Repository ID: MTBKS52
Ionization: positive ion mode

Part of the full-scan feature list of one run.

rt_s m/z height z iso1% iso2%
42 639.899 1.7e2 - - -
42 128.026 1.4e2 - - -
42 151.043 1.1e2 - - -
42 383.942 1.0e2 - - -
42 244.029 8.2e1 - - -
42 201.984 7.7e1 - - -
42 411.936 5.7e1 - - -
42 123.047 5.6e1 - - -
42 255.954 5.2e1 - - -
43 110.006 7.6e2 - - -
43 223.997 3.8e2 - - -
43 129.044 3.6e2 - - -
43 182.969 3.0e2 - - -
43 111.015 2.7e2 - - -
43 640.898 2.5e2 1 67 51
43 243.029 2.5e2 - - -
43 200.981 2.3e2 - - -
43 638.901 2.0e2 - - -
43 254.952 1.4e2 - - -
43 268.960 1.3e2 - - -
43 384.940 1.3e2 - - -
43 213.925 1.3e2 - - -
43 413.895 1.2e2 - - -
43 183.970 9.5e1 - - -
43 410.938 9.4e1 - - -
43 669.853 8.5e1 - - -
43 670.853 8.3e1 - - -
43 245.027 8.1e1 - - -
43 415.891 6.8e1 - - -
43 412.938 6.2e1 - - -
43 127.031 6.1e1 - - -
43 112.975 5.1e1 - - -
43 231.932 5.0e1 - - -
43 100.031 4.5e1 - - -
43 112.012 2.5e2 - - -
43 140.968 1.6e2 - - -
43 170.073 1.5e2 - - -
43 225.999 1.4e2 - - -
43 184.968 1.2e2 - - -
43 114.994 9.8e1 - - -
43 130.047 7.1e1 - - -
43 131.046 6.4e1 - - -
43 214.924 5.4e1 - - -
46 526.771 3.9e2 - - -
46 528.767 2.0e2 - - -
46 778.659 1.4e2 - - -
46 610.733 1.3e2 - - -
46 694.700 1.3e2 - - -
46 444.807 1.1e2 - - -
46 862.619 1.1e2 - - -
46 1284.434 7.9e1 - - -
46 510.798 6.4e1 - - -
47 544.743 5.7e2 - - -
47 274.885 3.0e2 - - -
47 442.809 2.9e2 - - -
47 626.712 1.5e2 - - -
47 710.673 1.5e2 - - -
47 796.626 9.5e1 - - -
47 276.884 7.0e1 - - -
47 290.854 2.8e3 - - -
47 206.889 1.7e3 - - -
47 542.741 1.0e3 - - -
47 292.857 9.3e2 - - -
47 458.781 8.3e2 - - -
47 716.629 2.6e2 - - -
47 124.929 2.0e2 - - -
47 800.592 1.6e2 - - -
47 784.619 1.3e2 - - -
47 291.862 1.2e2 - - -
47 294.856 1.2e2 - - -
47 1122.470 9.5e1 - - -
47 1128.438 7.8e1 - - -
47 1124.479 6.7e1 - - -
47 720.632 6.6e1 - - -
47 1118.492 5.9e1 - - -
47 1123.496 5.2e1 - - -
47 950.560 4.9e1 - - -
47 1294.391 4.8e1 - - -
48 122.928 9.8e2 - - -
48 208.893 5.6e2 - - -
48 380.780 2.8e2 - - -
48 632.664 2.6e2 - - -
48 616.693 1.2e2 - - -
48 880.583 1.0e2 - - -
48 462.784 8.4e1 - - -
48 1050.521 5.8e1 - - -
49 212.857 4.8e2 - - -
49 185.039 9.3e2 - - -
49 175.127 2.7e2 - - -
49 778.650 4.6e1 - - -
50 184.080 1.1e2 - - -
50 544.751 8.7e1 - - -
50 134.051 8.2e1 - - -
50 105.117 7.8e1 - - -
50 104.108 4.7e2 - - -
50 305.146 1.1e2 - - -
50 131.062 4.7e1 - - -
51 130.052 5.0e2 - - -
51 258.119 1.4e2 - - -
51 120.071 4.9e1 - - -
51 104.075 1.7e2 - - -
51 149.072 5.1e1 - - -
52 215.029 4.8e1 - - -
52 219.036 1.6e2 - - -
52 118.092 5.3e1 - - -
52 127.044 4.7e1 - - -
53 159.061 4.9e1 - - -
54 455.130 4.2e2 - - -
54 138.058 4.0e2 - - -
55 293.073 5.5e2 - - -
55 116.073 2.4e2 - - -
55 111.049 8.8e1 - - -
56 263.026 3.6e2 - - -
56 544.157 1.5e2 - - -
56 543.145 8.7e2 1 22 13
56 382.092 6.4e2 - - -
56 325.123 6.4e2 - - -
56 383.092 4.9e2 - - -
56 335.076 3.3e2 - - -
56 490.193 1.8e2 - - -
56 148.068 1.6e2 - - -
56 276.131 1.5e2 - - -
56 685.259 1.3e2 - - -
56 523.203 1.1e2 - - -
56 163.067 1.1e2 - - -
56 361.148 9.9e1 - - -
56 123.062 9.5e1 - - -
56 707.225 9.0e1 - - -
56 448.181 4.6e1 - - -
57 348.081 6.7e2 1 15 -
57 343.135 3.0e2 - - -
57 127.044 2.9e2 - - -
57 145.056 2.0e2 - - -
57 885.267 6.4e1 - - -
57 109.034 5.6e1 - - -
57 738.168 1.6e2 1 45 -
57 1065.329 1.5e2 1 27 -
57 724.226 9.3e1 - - -
57 576.112 8.0e1 - - -
57 712.212 7.9e1 1 50 -
57 541.150 6.9e1 - - -
57 514.141 5.9e1 - - -
57 217.137 5.1e1 - - -
58 365.116 3.2e2 1 13 -
58 723.213 3.1e2 - - -
58 476.175 8.4e1 1 19 -
58 739.163 7.6e1 - - -
58 489.212 6.3e1 - - -
58 276.005 4.8e1 - - -
58 396.050 6.6e1 - - -
58 837.146 5.6e1 - - -
59 517.020 8.8e1 - - -
68 130.058 4.5e1 - - -
77 118.092 1.1e2 - - -
78 348.079 7.7e2 - - -
78 484.128 8.5e1 - - -
78 364.080 6.5e1 - - -
82 243.001 5.7e1 - - -
86 150.064 1.0e2 - - -
89 169.019 2.9e2 - - -
89 462.992 9.7e1 - - -
89 143.040 9.1e1 - - -
89 113.027 7.6e1 - - -
89 125.029 7.6e1 - - -
89 227.025 5.3e1 - - -
89 141.023 5.8e1 - - -
90 337.102 1.6e2 2 28 -
90 438.991 1.3e2 - - -
90 449.983 5.6e1 - - -
90 393.993 1.8e2 - - -
90 129.023 1.6e2 - - -
90 139.007 1.5e2 - - -
90 157.020 5.6e1 - - -
90 440.999 5.0e1 - - -
90 111.013 4.9e1 - - -
91 322.093 6.8e1 2 37 -
92 229.167 5.7e1 - - -
96 130.054 8.0e1 - - -
103 165.060 2.4e2 - - -
103 123.048 2.4e2 1 11 -
108 141.965 9.4e1 - - -
109 643.183 6.2e1 - - -
109 130.055 4.9e1 - - -
110 322.096 1.6e2 2 38 -
110 330.071 6.8e1 - - -
111 332.146 1.4e2 - - -
111 229.164 5.7e1 - - -
113 484.131 9.8e1 1 27 15
113 182.086 4.5e2 - - -
113 307.089 3.7e2 2 31 -
113 165.059 3.2e2 1 16 -
113 613.172 2.5e2 1 32 18
113 136.081 1.5e2 - - -
113 308.096 1.0e2 - - -
113 183.093 6.6e1 - - -
113 147.051 5.8e1 - - -
113 130.057 5.1e1 - - -
114 101.027 1.2e2 1 6 -
114 346.065 1.1e2 - - -
115 113.970 4.5e1 - - -
